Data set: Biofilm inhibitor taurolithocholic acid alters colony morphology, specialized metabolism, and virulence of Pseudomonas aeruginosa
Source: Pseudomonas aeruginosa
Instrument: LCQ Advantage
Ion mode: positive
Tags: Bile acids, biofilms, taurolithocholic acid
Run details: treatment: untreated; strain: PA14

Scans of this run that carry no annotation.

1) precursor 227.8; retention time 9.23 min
-----
210.6 [999]
209.0 [756]
121.0 [234]
184.0 [165]
135.0 [151]
126.2 [135]
186.7 [135]
198.5 [123]
184.8 [109]
182.8 [81]
195.9 [81]
152.5 [70]
172.3 [70]
113.4 [67]
110.8 [54]
112.7 [52]
174.7 [32]
173.0 [32]
-----

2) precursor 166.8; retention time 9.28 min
-----
152.6 [999]
134.7 [554]
104.8 [266]
149.0 [233]
166.8 [199]
133.4 [120]
120.8 [100]
148.1 [95]
123.1 [88]
151.5 [84]
139.3 [51]
119.9 [43]
122.1 [33]
107.2 [31]
-----

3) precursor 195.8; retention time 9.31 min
-----
163.7 [999]
181.5 [792]
163.0 [175]
195.9 [131]
180.7 [87]
178.7 [71]
109.0 [63]
132.6 [60]
81.7 [53]
88.8 [44]
159.1 [32]
160.8 [30]
-----

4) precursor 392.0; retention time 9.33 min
-----
149.0 [999]
278.8 [895]
166.7 [618]
260.5 [150]
150.1 [144]
279.7 [103]
167.8 [66]
259.8 [62]
261.7 [56]
312.4 [52]
319.7 [46]
259.2 [45]
164.2 [41]
346.9 [35]
329.5 [34]
112.8 [33]
-----

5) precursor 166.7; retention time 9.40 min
-----
152.6 [999]
134.7 [521]
149.0 [273]
119.9 [175]
166.3 [125]
106.8 [97]
105.1 [80]
109.5 [72]
124.1 [55]
147.9 [35]
-----

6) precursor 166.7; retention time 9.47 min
-----
152.6 [999]
134.7 [607]
148.8 [215]
166.5 [94]
104.6 [92]
138.7 [86]
120.0 [56]
133.6 [49]
130.8 [41]
109.8 [37]
-----

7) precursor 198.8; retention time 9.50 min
-----
166.6 [999]
180.9 [337]
184.4 [256]
112.6 [92]
180.2 [83]
162.7 [83]
138.8 [70]
169.8 [59]
134.9 [47]
170.7 [44]
68.9 [40]
126.8 [36]
-----

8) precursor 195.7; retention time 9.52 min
-----
163.7 [999]
163.1 [921]
181.3 [746]
132.8 [652]
148.7 [468]
178.8 [335]
88.6 [288]
168.7 [234]
180.1 [218]
176.6 [200]
124.7 [166]
140.3 [164]
72.2 [134]
90.7 [90]
137.1 [47]
139.0 [38]
-----

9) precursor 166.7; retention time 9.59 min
-----
152.6 [999]
134.6 [490]
148.7 [482]
104.9 [230]
88.0 [150]
166.5 [103]
148.0 [89]
151.9 [72]
119.9 [43]
165.1 [40]
-----

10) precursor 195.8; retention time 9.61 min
-----
163.7 [999]
181.6 [714]
178.9 [146]
176.9 [135]
178.3 [91]
88.9 [63]
159.0 [46]
170.6 [45]
132.7 [42]
113.7 [40]
160.8 [36]
-----

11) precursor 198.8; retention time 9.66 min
-----
166.5 [999]
184.5 [751]
180.9 [698]
163.0 [363]
198.6 [270]
167.2 [242]
187.2 [165]
159.1 [165]
154.9 [165]
121.0 [156]
121.9 [143]
180.1 [142]
84.6 [52]
108.9 [50]
162.2 [47]
-----

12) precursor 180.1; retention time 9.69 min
-----
162.7 [999]
165.8 [217]
180.1 [174]
177.5 [132]
148.4 [97]
106.8 [84]
149.7 [61]
161.1 [58]
153.1 [42]
117.0 [36]
-----

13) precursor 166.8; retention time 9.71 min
-----
152.6 [999]
134.7 [659]
148.9 [237]
166.6 [160]
104.8 [95]
119.9 [82]
138.0 [72]
121.1 [63]
107.1 [55]
-----

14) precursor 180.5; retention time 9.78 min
-----
162.7 [999]
122.8 [173]
161.9 [138]
166.5 [127]
148.6 [115]
120.6 [67]
-----

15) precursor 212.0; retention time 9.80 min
-----
149.0 [999]
194.8 [814]
122.8 [567]
150.1 [327]
124.6 [318]
183.5 [276]
197.7 [276]
164.9 [265]
136.5 [217]
192.8 [209]
212.0 [181]
154.8 [179]
112.1 [114]
174.4 [81]
190.5 [77]
164.1 [48]
-----

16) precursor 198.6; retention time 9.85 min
-----
166.6 [999]
180.1 [660]
165.7 [571]
162.9 [524]
95.8 [410]
180.9 [406]
152.6 [300]
127.0 [268]
120.7 [264]
151.7 [245]
107.2 [203]
161.9 [183]
85.7 [147]
184.4 [116]
128.9 [107]
198.9 [89]
183.1 [51]
-----

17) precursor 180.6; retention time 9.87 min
-----
162.8 [999]
122.7 [193]
135.0 [115]
163.4 [112]
148.9 [83]
180.7 [82]
120.8 [67]
161.7 [62]
170.4 [48]
104.7 [42]
125.0 [34]
147.8 [33]
-----

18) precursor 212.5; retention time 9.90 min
-----
194.8 [999]
198.4 [246]
70.8 [214]
181.2 [179]
166.9 [167]
135.0 [123]
150.0 [122]
176.5 [115]
145.4 [110]
94.7 [102]
168.1 [102]
205.6 [81]
-----

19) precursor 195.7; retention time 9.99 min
-----
163.8 [999]
163.0 [914]
181.5 [647]
180.6 [556]
177.0 [467]
178.2 [226]
89.0 [192]
178.9 [168]
150.2 [143]
132.8 [141]
131.5 [109]
159.4 [85]
151.0 [62]
166.9 [40]
-----

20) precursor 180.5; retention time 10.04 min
-----
162.7 [999]
135.0 [337]
123.0 [327]
180.2 [313]
121.5 [241]
148.7 [236]
166.0 [153]
137.1 [63]
180.8 [61]
106.2 [56]
-----

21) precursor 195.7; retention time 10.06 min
-----
163.7 [999]
180.7 [478]
181.5 [470]
177.0 [284]
150.9 [234]
138.0 [140]
179.0 [138]
140.2 [81]
148.8 [77]
88.8 [74]
163.1 [70]
175.3 [41]
169.2 [40]
176.3 [40]
166.8 [39]
132.7 [38]
-----

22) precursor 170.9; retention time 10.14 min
-----
152.6 [999]
106.8 [342]
156.5 [278]
128.7 [248]
170.7 [198]
138.7 [191]
110.6 [157]
134.9 [144]
124.2 [123]
124.9 [78]
162.8 [72]
88.6 [67]
137.6 [54]
108.9 [54]
115.1 [51]
96.9 [49]
144.6 [49]
69.0 [49]
110.0 [43]
136.3 [42]
143.7 [35]
-----

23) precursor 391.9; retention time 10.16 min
-----
149.0 [999]
166.8 [700]
278.8 [434]
278.2 [246]
260.4 [90]
149.9 [67]
250.5 [43]
279.7 [41]
-----

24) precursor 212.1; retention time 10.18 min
-----
194.3 [999]
149.0 [799]
197.6 [765]
107.9 [726]
194.9 [542]
168.8 [539]
149.9 [519]
123.0 [398]
90.9 [308]
126.7 [198]
175.2 [182]
177.9 [176]
146.6 [161]
192.7 [54]
164.6 [40]
-----

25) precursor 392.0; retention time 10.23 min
-----
148.9 [999]
278.8 [610]
166.8 [495]
150.0 [107]
260.5 [79]
279.8 [54]
380.7 [52]
258.8 [50]
374.9 [50]
377.3 [41]
180.7 [38]
112.6 [30]
-----

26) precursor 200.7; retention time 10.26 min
-----
168.6 [999]
183.0 [699]
128.7 [328]
163.9 [322]
181.7 [242]
200.7 [202]
186.5 [168]
81.9 [158]
142.5 [152]
98.7 [127]
172.3 [117]
140.7 [106]
167.6 [82]
154.7 [72]
116.7 [64]
121.7 [46]
-----

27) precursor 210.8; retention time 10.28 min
-----
149.0 [999]
175.0 [315]
206.9 [310]
192.8 [302]
192.0 [288]
193.7 [172]
196.8 [147]
136.9 [108]
96.0 [105]
199.6 [100]
195.4 [84]
122.9 [84]
184.2 [79]
164.7 [54]
110.8 [46]
141.3 [33]
-----

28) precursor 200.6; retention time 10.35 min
-----
185.5 [999]
186.5 [630]
144.6 [627]
167.5 [457]
82.0 [412]
104.9 [263]
164.8 [251]
172.6 [233]
182.9 [220]
122.9 [218]
182.0 [205]
160.4 [167]
192.6 [162]
173.6 [160]
168.1 [107]
154.9 [46]
168.8 [30]
-----

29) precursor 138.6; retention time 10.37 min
-----
120.8 [999]
110.5 [207]
92.9 [193]
126.9 [152]
96.9 [102]
94.8 [83]
138.6 [46]
-----

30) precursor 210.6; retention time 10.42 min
-----
148.9 [999]
192.8 [437]
114.7 [222]
193.7 [211]
191.7 [194]
177.5 [183]
94.9 [152]
168.0 [117]
164.7 [108]
134.7 [79]
106.6 [76]
195.3 [65]
181.8 [47]
137.0 [31]
-----

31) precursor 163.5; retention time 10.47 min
-----
104.9 [999]
106.7 [919]
118.9 [639]
149.6 [592]
133.5 [555]
89.0 [525]
135.0 [409]
130.7 [397]
145.0 [389]
121.9 [309]
148.6 [303]
100.7 [267]
90.4 [250]
62.7 [246]
81.0 [199]
117.4 [137]
163.6 [49]
-----

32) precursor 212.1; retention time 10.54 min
-----
194.8 [999]
149.7 [477]
198.5 [339]
197.4 [336]
176.7 [293]
162.7 [290]
156.6 [260]
123.4 [254]
212.3 [204]
148.8 [196]
140.6 [168]
179.8 [160]
190.4 [152]
68.6 [135]
165.0 [130]
152.8 [96]
120.1 [89]
134.7 [72]
122.8 [53]
-----

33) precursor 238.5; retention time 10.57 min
-----
162.9 [999]
82.9 [126]
164.8 [113]
224.5 [103]
220.4 [95]
211.0 [81]
124.7 [80]
152.0 [78]
192.7 [51]
202.6 [31]
-----

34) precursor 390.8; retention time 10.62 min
-----
149.0 [999]
166.7 [833]
278.7 [736]
260.3 [306]
180.8 [138]
335.4 [133]
112.6 [75]
298.7 [61]
292.3 [50]
376.8 [44]
349.4 [39]
354.6 [35]
-----

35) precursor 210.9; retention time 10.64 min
-----
148.9 [999]
192.6 [332]
150.5 [162]
185.2 [89]
125.9 [80]
174.9 [78]
164.7 [71]
108.9 [71]
191.4 [69]
186.2 [61]
158.7 [50]
92.9 [43]
95.2 [42]
167.0 [40]
195.5 [39]
135.0 [36]
106.9 [33]
196.6 [31]
-----

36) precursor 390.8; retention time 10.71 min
-----
149.0 [999]
278.7 [747]
166.9 [500]
166.2 [180]
260.4 [152]
180.8 [71]
163.1 [57]
310.7 [41]
112.4 [39]
373.1 [38]
-----

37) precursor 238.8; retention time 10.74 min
-----
162.9 [999]
202.8 [125]
124.8 [113]
220.6 [98]
149.0 [98]
104.9 [95]
97.7 [79]
220.0 [70]
150.9 [62]
224.8 [54]
205.9 [50]
223.0 [37]
183.1 [37]
-----

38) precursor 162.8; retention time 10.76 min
-----
144.8 [999]
106.8 [552]
148.6 [186]
105.0 [169]
118.2 [158]
88.7 [140]
145.8 [116]
134.7 [112]
121.0 [89]
124.7 [76]
99.7 [64]
129.8 [54]
87.9 [50]
133.8 [46]
115.5 [33]
147.8 [33]
131.7 [32]
-----

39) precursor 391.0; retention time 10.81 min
-----
149.0 [999]
278.7 [558]
166.7 [392]
373.8 [62]
260.6 [59]
376.8 [45]
391.1 [33]
-----

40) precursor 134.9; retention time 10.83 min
-----
72.6 [999]
116.6 [526]
88.7 [465]
119.6 [182]
104.7 [163]
134.8 [153]
106.8 [118]
115.5 [93]
58.7 [91]
44.7 [80]
102.8 [80]
76.3 [37]
-----

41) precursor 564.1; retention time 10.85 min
-----
547.0 [999]
555.4 [167]
385.1 [136]
526.9 [114]
421.1 [57]
220.9 [57]
554.3 [55]
490.2 [31]
-----

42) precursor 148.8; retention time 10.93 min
-----
116.6 [999]
134.6 [323]
133.7 [83]
130.8 [80]
119.2 [63]
84.9 [61]
129.7 [55]
120.8 [31]
104.4 [31]
120.2 [30]
-----

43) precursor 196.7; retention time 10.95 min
-----
163.6 [999]
181.5 [424]
178.8 [345]
164.8 [87]
196.4 [73]
182.5 [45]
155.1 [44]
140.9 [43]
-----

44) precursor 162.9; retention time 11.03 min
-----
145.0 [999]
106.8 [765]
131.6 [284]
147.6 [266]
116.8 [228]
100.5 [203]
105.0 [199]
86.7 [189]
120.4 [178]
88.6 [172]
126.7 [164]
134.8 [142]
130.3 [141]
101.9 [121]
125.7 [118]
163.2 [84]
90.0 [38]
-----

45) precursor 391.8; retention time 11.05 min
-----
149.0 [999]
278.7 [587]
166.7 [552]
279.9 [75]
260.6 [50]
259.6 [45]
112.0 [42]
-----

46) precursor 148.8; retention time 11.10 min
-----
116.6 [999]
134.6 [245]
104.9 [185]
130.0 [128]
130.8 [72]
106.8 [57]
101.9 [44]
85.2 [42]
120.9 [41]
-----

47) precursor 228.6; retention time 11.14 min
-----
210.9 [999]
210.0 [435]
214.2 [133]
207.7 [108]
169.0 [76]
126.7 [55]
205.1 [50]
197.7 [37]
146.7 [30]
-----

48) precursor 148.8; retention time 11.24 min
-----
116.6 [999]
134.6 [628]
138.6 [108]
130.3 [92]
129.5 [80]
89.5 [51]
131.3 [42]
135.2 [41]
132.9 [37]
-----

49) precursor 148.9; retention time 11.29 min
-----
116.6 [999]
134.6 [363]
120.7 [67]
72.7 [53]
117.5 [38]
129.7 [33]
130.8 [32]
133.3 [31]
-----

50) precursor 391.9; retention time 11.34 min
-----
278.6 [999]
149.0 [981]
166.7 [479]
260.7 [302]
279.7 [188]
259.9 [115]
149.8 [76]
165.8 [76]
374.2 [51]
257.8 [48]
112.6 [34]
163.0 [32]
172.7 [31]
-----

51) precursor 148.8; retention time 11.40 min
-----
116.7 [999]
134.5 [501]
130.8 [209]
116.1 [105]
148.7 [50]
105.9 [48]
73.0 [37]
-----

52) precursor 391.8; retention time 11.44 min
-----
149.0 [999]
278.8 [590]
166.8 [524]
260.4 [151]
279.7 [100]
163.0 [78]
150.1 [77]
292.4 [73]
293.7 [65]
372.6 [55]
278.1 [52]
180.5 [43]
167.7 [39]
112.8 [31]
-----

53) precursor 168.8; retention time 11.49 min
-----
150.8 [999]
154.6 [527]
136.7 [341]
149.9 [180]
153.8 [165]
168.6 [163]
133.1 [91]
125.0 [70]
98.8 [68]
132.1 [62]
108.8 [53]
151.8 [50]
112.8 [49]
135.5 [44]
107.6 [42]
106.8 [41]
122.9 [40]
84.7 [38]
-----

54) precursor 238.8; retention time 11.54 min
-----
162.9 [999]
220.5 [134]
116.2 [107]
167.1 [96]
164.8 [92]
155.0 [92]
148.8 [90]
223.7 [74]
150.8 [52]
211.4 [37]
190.6 [36]
-----

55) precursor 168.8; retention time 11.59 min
-----
150.8 [999]
154.7 [444]
136.7 [317]
89.0 [192]
132.7 [124]
122.9 [85]
106.8 [77]
104.8 [58]
154.0 [50]
56.6 [35]
-----

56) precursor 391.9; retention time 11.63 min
-----
149.0 [999]
278.8 [601]
166.8 [544]
260.4 [272]
278.1 [93]
279.8 [59]
112.5 [42]
359.2 [41]
121.1 [36]
375.6 [34]
259.5 [31]
-----

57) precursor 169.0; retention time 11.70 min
-----
150.8 [999]
154.4 [314]
136.8 [200]
140.9 [116]
122.8 [113]
150.0 [107]
106.9 [93]
123.7 [70]
132.8 [68]
124.7 [54]
151.8 [48]
131.6 [41]
107.7 [40]
134.0 [36]
168.6 [32]
-----

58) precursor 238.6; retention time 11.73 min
-----
162.9 [999]
211.5 [203]
220.9 [113]
202.6 [98]
192.9 [86]
233.8 [82]
88.5 [82]
219.7 [67]
221.6 [66]
222.6 [64]
56.1 [42]
148.6 [33]
224.7 [32]
116.3 [31]
-----

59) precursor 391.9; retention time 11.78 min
-----
149.1 [999]
166.7 [446]
278.8 [445]
260.6 [206]
259.9 [91]
150.0 [67]
320.1 [56]
280.0 [40]
148.4 [36]
-----

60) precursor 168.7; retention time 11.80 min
-----
150.7 [999]
154.6 [620]
136.5 [196]
106.8 [165]
132.9 [86]
168.6 [86]
132.3 [85]
122.6 [63]
92.8 [56]
149.5 [54]
82.8 [53]
134.4 [32]
-----
